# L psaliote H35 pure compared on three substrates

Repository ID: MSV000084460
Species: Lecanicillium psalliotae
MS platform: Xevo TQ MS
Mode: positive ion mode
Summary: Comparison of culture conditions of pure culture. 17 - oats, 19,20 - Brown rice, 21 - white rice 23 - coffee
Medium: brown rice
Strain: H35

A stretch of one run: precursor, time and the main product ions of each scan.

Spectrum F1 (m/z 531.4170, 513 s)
Product m/z:
513.3965 489.3117 458.2967 457.2829 451.7959 434.2650 433.2620 433.2386 417.3226 401.2184 378.2175 378.1887 377.1882 346.2198 345.2094 345.1602 309.2538 265.0542 255.1303 149.1374 111.1147 107.0916 106.0065 105.0013 97.1001 95.0885 89.0270 55.0551
Relative:
850 1349 2291 3764 813 1571 1310 1822 776 2291 1254 5576 9999 1553 3447 961 610 1294 1811 1220 1238 655 1737 9110 1516 739 629 629

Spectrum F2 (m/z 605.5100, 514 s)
Product m/z:
505.3818 349.2523 349.2295 331.2659 327.3029 326.3135 326.2989 325.3001 313.2730 309.3016 308.2958 277.2128 261.2219 247.2089 193.1193 179.8952 83.0870
Relative:
240 246 432 232 306 364 657 236 375 1707 9999 221 205 429 213 323 264

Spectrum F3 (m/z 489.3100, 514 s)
Product m/z:
489.3103 447.3303 434.2594 433.2537 417.3381 378.1871 377.1866 372.2746 322.1355 321.1265 313.2750 265.0677 197.0399 155.1061 109.1008
Relative:
1118 279 574 1490 543 2639 9999 203 498 3820 269 671 361 244 290

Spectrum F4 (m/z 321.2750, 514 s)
Product m/z:
304.3184 304.3039 303.3081 293.0816 284.0509 283.0525 282.2858 282.0511 281.1138 281.0516 279.0931 277.2921 266.0568 265.0642 265.0222 253.0914 247.2317 221.2228 214.1133 207.2090 163.1472 139.1509 137.1326 135.1269 95.0894 83.0888 81.0704 79.0519
Relative:
1337 334 3239 482 275 735 609 3825 276 9999 1080 253 377 873 425 299 287 448 253 296 413 276 299 424 402 528 494 1550

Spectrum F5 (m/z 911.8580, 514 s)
Product m/z:
895.6973 894.7305 893.7262 892.7122 875.7103 820.6852 818.5782 791.6025 661.5286 650.5811 618.5236 613.4836 607.5123 600.4979 598.4849 596.4781 595.4875 595.4634 585.4892 463.1194 409.3559 373.2584 339.4001 281.2499 245.2271 223.1569 163.1553 142.1289
Relative:
1881 3740 9999 3010 2908 1334 1711 2155 2257 1265 2224 6093 1402 1355 1505 1871 4394 1863 2224 1847 1437 1539 1265 1505 1915 1471 1437 1300

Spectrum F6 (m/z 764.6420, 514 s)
Product m/z:
745.5669 727.6226 718.4966 704.4907 633.5112 618.5156 601.1935 597.4824 521.4247 493.3699 451.2990 435.3684 429.2990 421.3383 409.2178 339.3029 339.2754 303.2244 279.2261 257.2002 243.2119 238.2283 193.0775 159.1207 135.1209 128.1086 121.0983 83.0835
Relative:
9769 5581 7672 6048 4884 7672 9066 8605 5348 6278 4884 4884 5348 6745 5812 9533 5115 5581 6975 9533 9999 7672 6509 5348 8600 4884 7206 7672

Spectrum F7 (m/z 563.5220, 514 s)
Product m/z:
548.4656 545.5075 467.4035 441.8016 327.3350 313.2743 310.3081 309.3218 300.2859 299.3014 283.2812 282.2787 281.2437 280.2657 263.2370 262.2530 245.2274 189.1602 177.1725 175.1513 161.1319 147.1184 135.1217 133.0975 123.1191 95.0883 71.0895 69.0684
Relative:
2570 2387 2936 7287 5491 2387 7175 5781 2679 3157 2460 8737 5005 4112 3028 6732 6427 2387 3157 7210 4437 3862 2608 9999 5178 4625 3682 3173

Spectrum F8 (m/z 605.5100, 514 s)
Product m/z:
565.3495 327.3012 326.3368 326.3016 324.2750 310.3005 309.2957 308.2952 306.2768 293.2083 277.2258
Relative:
414 371 268 625 306 639 1769 9999 248 286 231

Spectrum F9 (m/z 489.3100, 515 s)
Product m/z:
489.3135 447.3267 434.2525 433.2477 417.3454 415.2641 402.9641 379.1899 378.3887 378.1929 377.1868 369.0989 327.2461 322.1243 321.1272 321.1079 265.0579 263.2305 226.0962 187.0581 144.0910 123.0104 87.0452 69.0713
Relative:
1029 348 548 2573 311 274 222 329 267 2037 9999 207 814 565 2019 402 696 370 348 222 333 607 259 674

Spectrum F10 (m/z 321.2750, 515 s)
Product m/z:
304.3161 303.3221 303.3074 283.0384 282.0887 282.0572 281.2592 281.1043 281.0515 280.2699 280.1021 279.0889 267.0226 266.9880 265.0176 250.1174 238.1355 225.0613 223.7743 213.0666 191.0779 161.1400 153.1269 149.1367 149.0663 95.0856 83.0864 67.0551
Relative:
541 269 722 679 286 2737 286 361 9999 241 286 466 617 451 1680 586 737 707 286 316 376 406 241 451 406 1203 256 256

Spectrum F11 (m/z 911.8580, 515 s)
Product m/z:
894.7369 894.6997 893.7562 893.7217 893.6902 633.4722 617.5031 615.4984 613.4931 598.4857 596.4872 596.4614 595.4734 583.4188 573.4799 521.4530 508.3776 371.2617 353.2383 341.2292 331.2606 302.2607 239.1774 199.1536 179.1443 135.1215 91.0593 81.0700
Relative:
3449 2880 4411 9999 3096 2300 3679 3355 3081 1839 8523 3296 7491 2667 3402 4827 1931 2253 2068 4148 2759 3540 2207 2529 2023 1839 2345 5333

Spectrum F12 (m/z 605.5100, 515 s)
Product m/z:
327.3089 326.3023 310.3072 309.2978 308.2950
Relative:
759 1573 230 3095 9999

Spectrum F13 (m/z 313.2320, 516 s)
Product m/z:
299.2053 295.1226 271.2861 271.1635 258.2479 257.2210 256.2112 241.1880 239.2434 233.1918 215.1757 213.1040 211.1460 176.1483 167.1512 161.0929 135.1192 121.0410 109.1003 107.0862 95.0817 89.0578 82.0746 72.0883
Relative:
1079 1439 1068 2877 1079 1151 1367 1136 9999 1511 1727 1727 1871 2015 1079 1295 1439 2291 1007 1943 1079 2303 2447 3454

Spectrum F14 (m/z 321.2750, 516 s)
Product m/z:
321.2740 305.2088 303.3120 284.0478 283.0508 282.0600 282.0492 282.0232 281.1366 281.0948 281.0676 281.0500 279.1089 279.0857 265.0193 262.1314 261.2529 247.2459 234.2311 233.2241 217.1948 213.9020 211.1157 207.2101 200.8681 188.1375 107.0840 91.0497
Relative:
721 754 2851 1672 1081 1929 865 1114 787 1016 1835 9999 1143 3259 1443 852 623 622 885 655 852 951 525 655 3081 787 968 918

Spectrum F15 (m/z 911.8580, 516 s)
Product m/z:
896.6447 895.7220 894.7387 893.7332 892.7338 875.7360 843.5844 825.7776 633.4638 632.4182 629.4789 615.4943 613.4829 600.5131 598.4702 597.4966 596.4747 595.4679 557.4570 545.6699 523.4497 521.4403 518.4067 507.3742 504.4377 337.2697 293.2097 81.0749
Relative:
1936 5228 5857 9999 2614 2081 2227 2227 6822 1791 2081 1839 3072 2420 1796 2839 5325 9245 2807 2323 3148 4263 4308 2178 2033 2904 3824 2614

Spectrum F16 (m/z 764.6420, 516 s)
Product m/z:
748.7084 745.4330 700.4208 627.5033 605.4425 575.4929 573.2608 545.4215 519.2492 507.2945 506.3131 505.3309 440.3257 435.3123 413.3134 398.3059 389.1823 367.2981 339.2950 315.2266 311.2825 281.2107 281.1204 275.2001 239.0918 195.1400 147.1146 95.0857
Relative:
7706 5416 7081 7289 7706 6250 5000 7497 5000 3957 9582 3957 8123 3957 6872 7081 6042 3749 5000 5416 4374 5625 5625 5416 9999 7914 3907 5000

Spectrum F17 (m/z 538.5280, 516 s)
Product m/z:
538.5224 529.2518 506.3902 499.1280 497.3113 485.3697 485.3162 456.8337 455.7814 441.2552 429.2527 414.7973 410.7453 409.7868 399.2086 389.2214 371.7892 367.3028 365.8097 319.8141 318.7904 262.2612 247.1017 206.9417 171.1044 148.1193 141.0027 133.0872
Relative:
6381 1337 1139 2054 1312 947 9999 940 4170 1040 1461 1213 965 2895 1139 965 1683 1510 2590 1064 1782 1064 1139 867 1262 1609 1361 1629

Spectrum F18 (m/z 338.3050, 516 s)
Product m/z:
322.3173 321.3232 301.1792 301.0825 297.3449 287.1826 276.9600 258.9470 256.8548 250.9131 248.8927 218.9971 214.9160 214.8617 185.1284 182.8699 170.9302 166.8643 165.0866 140.8698 133.8758 133.1003 121.1001 114.9913 107.0812 93.0741 84.9611 81.0751
Relative:
1651 2986 1701 1512 4814 2365 1950 1743 5766 1577 1992 3029 9999 2780 1784 1618 2573 1618 2656 3200 1528 2033 4067 2822 2430 2199 1535 2573

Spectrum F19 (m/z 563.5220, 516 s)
Product m/z:
547.2676 526.3695 525.3807 520.4199 514.2559 481.0798 443.7963 442.8040 442.7846 441.8191 441.7978 331.8478 330.9879 327.3422 310.3108 309.3277 302.8240 286.8448 282.2803 263.2288 253.2517 245.2287 214.9194 200.9391 198.9354 161.1432 147.1185 95.0848
Relative:
1578 2467 7470 2254 2029 1610 1703 4057 1847 5395 9999 3420 1603 3681 8393 2029 2279 3881 8261 3452 1778 5434 3010 1628 3117 2219 1926 2320

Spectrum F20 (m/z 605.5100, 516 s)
Product m/z:
595.1496 593.3137 583.6928 579.3160 557.2937 542.3672 523.7152 507.8251 481.1739 376.8427 372.7743 340.2926 326.3089 315.3429 313.2693 310.3054 309.2983 308.2944 306.1581 230.8990 230.8869 229.8869 196.0841 174.0721 152.0590 133.0875 130.0508 89.0632
Relative:
439 384 505 389 493 823 395 379 400 384 400 500 1502 510 439 831 4693 9999 543 880 1030 925 505 455 642 996 395 751

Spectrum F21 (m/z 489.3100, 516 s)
Product m/z:
411.1787 410.1273 408.7887 408.1304 406.8108 406.7904 369.0919 367.7990 367.1077 365.1086 363.7896 362.7922 350.1716 323.8121 320.7937 319.7932 318.7928 316.8228 316.7966 290.8007 277.0982 276.8089 275.8015 274.8027 272.8074 258.8589 246.8057 109.1008
Relative:
601 1432 2981 638 329 950 511 765 921 373 1701 404 365 513 1434 471 9999 373 2264 702 439 495 622 5746 491 491 945 486

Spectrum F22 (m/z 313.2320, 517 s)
Product m/z:
234.9138 233.9123 232.8934 231.9164 230.8895 229.8983 213.8655 202.8968 201.9163 201.9013 189.9153 188.9108 188.9011 187.9067 186.9010 186.8604 185.9112 184.9106 184.8598 174.9005 172.9382 172.8613 172.0808 161.9150 158.8925 156.8892 112.9000 84.9601
Relative:
2636 2651 2541 1260 9999 3230 1302 1870 1449 1442 1034 1535 2849 1398 7807 1398 1714 1711 1390 1604 1124 1444 972 2502 3545 5834 1012 1965

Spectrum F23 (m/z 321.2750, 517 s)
Product m/z:
283.0530 281.0885 281.0521 267.0094 242.8655 240.9000 240.8363 239.8378 238.9106 238.8869 233.9064 219.8592 210.9139 201.9125 201.8636 199.8742 194.9180 192.9039 190.8979 189.9195 186.1889 182.9120 166.9114 161.9199 157.8962 157.8732 99.9713 84.9609
Relative:
1684 1139 2290 1019 1183 2956 1072 1005 9999 1090 1821 1078 5751 1256 1731 1039 3252 6830 940 1399 999 1009 1451 1510 1593 2146 978 1080

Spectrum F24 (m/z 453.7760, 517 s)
Product m/z:
428.1362 427.1777 414.8668 413.4699 413.2621 374.8551 371.8037 371.7800 369.2585 365.3241 335.4162 335.1689 332.1379 326.3120 315.1583 315.1042 299.7599 298.3487 296.7857 291.8379 281.8122 277.8724 269.1794 246.8621 245.8457 244.2764 203.8701 167.2154
Relative:
3962 3962 4199 6699 3774 4433 3784 6171 7216 6415 3159 4575 4104 5361 3349 3725 4763 3193 3066 9999 4155 4387 5659 8583 5048 6318 3774 4292

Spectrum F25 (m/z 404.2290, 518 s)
Product m/z:
373.0493 365.1862 363.8625 332.2980 324.8796 324.8477 323.0492 322.8900 318.8746 318.8594 318.8363 318.7893 310.8165 306.9744 305.8359 293.2526 290.3387 287.1803 284.8549 284.6879 279.8687 274.8055 262.8351 260.8358 246.8671 245.8677 172.8585 142.9756
Relative:
2597 3257 4035 2676 7558 3567 2676 7753 9999 3625 2737 3139 3798 5698 2829 2519 4484 2597 2519 2481 2558 2442 2453 4343 2597 3606 2715 2519

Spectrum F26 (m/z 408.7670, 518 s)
Product m/z:
369.2418 369.2204 368.2370 355.8711 350.8348 345.2159 338.9793 328.7995 328.2104 327.2093 325.2002 321.8745 298.9626 290.8218 282.2065 276.3127 262.8512 260.8271 258.2016 257.1548 256.8501 251.9209 203.1100 201.0853 195.0589 177.1655 173.8658 159.0251
Relative:
2403 1827 7675 1317 1693 5654 1532 887 3098 9999 1626 927 1384 1317 887 1116 1116 851 954 1317 954 1048 3855 1774 873 981 846 1061

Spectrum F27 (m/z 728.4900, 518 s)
Product m/z:
721.7949 627.7134 619.6120 613.9479 610.6412 601.6776 585.1054 577.6281 571.2027 565.1131 555.9608 555.0383 553.6999 553.6666 542.1259 520.6743 517.7350 512.5801 510.6830 507.4625 485.2008 387.1559 371.6891 320.7681 279.2401 202.9583 125.0968 108.0875
Relative:
4087 3962 3584 3208 3396 4653 6098 4968 4528 5473 4968 3271 3152 3020 3962 4746 3711 3208 4401 3584 4150 7987 7734 3962 3271 3332 5283 9999

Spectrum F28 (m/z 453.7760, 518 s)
Product m/z:
435.2202 413.2533 395.8794 371.8032 363.1685 350.8756 350.8254 343.7990 342.8368 335.2944 330.8420 329.8145 327.3041 324.7880 322.8762 319.3207 319.2979 308.3601 291.8400 290.8596 282.8124 282.3068 281.8547 281.8091 253.0892 202.1116 161.1359 125.1030
Relative:
3225 5922 9999 3606 2350 8525 5995 4206 2350 3879 3464 2622 2732 3769 2612 3662 3825 2568 3388 2678 2514 3388 2458 2756 2350 2458 2350 2678

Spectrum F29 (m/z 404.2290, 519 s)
Product m/z:
367.2202 366.2413 364.8925 346.8374 325.2333 324.8858 324.8004 323.1869 322.8904 322.8401 319.1967 318.8672 318.7920 306.1577 305.8270 301.8621 299.3562 297.8277 290.8487 283.8188 283.8037 275.8215 274.8807 264.0392 258.8457 232.7839 210.0396 163.1449
Relative:
1797 2357 3952 1902 3054 4660 1902 2063 9999 2783 1688 1794 2330 1527 1741 2224 1688 2458 2651 1448 1656 1767 1581 1955 2208 2036 1972 1661

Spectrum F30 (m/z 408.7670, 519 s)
Product m/z:
369.2366 368.2878 368.2361 349.0716 345.2286 328.8676 328.2220 327.2103 325.1974 297.8226 289.8316 283.8713 282.8048 281.2070 277.1734 270.8248 260.8510 260.8259 227.1508 209.0744 206.1264 205.1226 203.1069 189.0907 151.1517 151.0764 135.1156 123.1156
Relative:
2556 1432 8002 1132 2602 994 939 8920 3310 1105 1105 1174 1326 1395 1754 1658 1074 2367 911 1008 938 1188 9999 1955 1326 1554 1008 1687
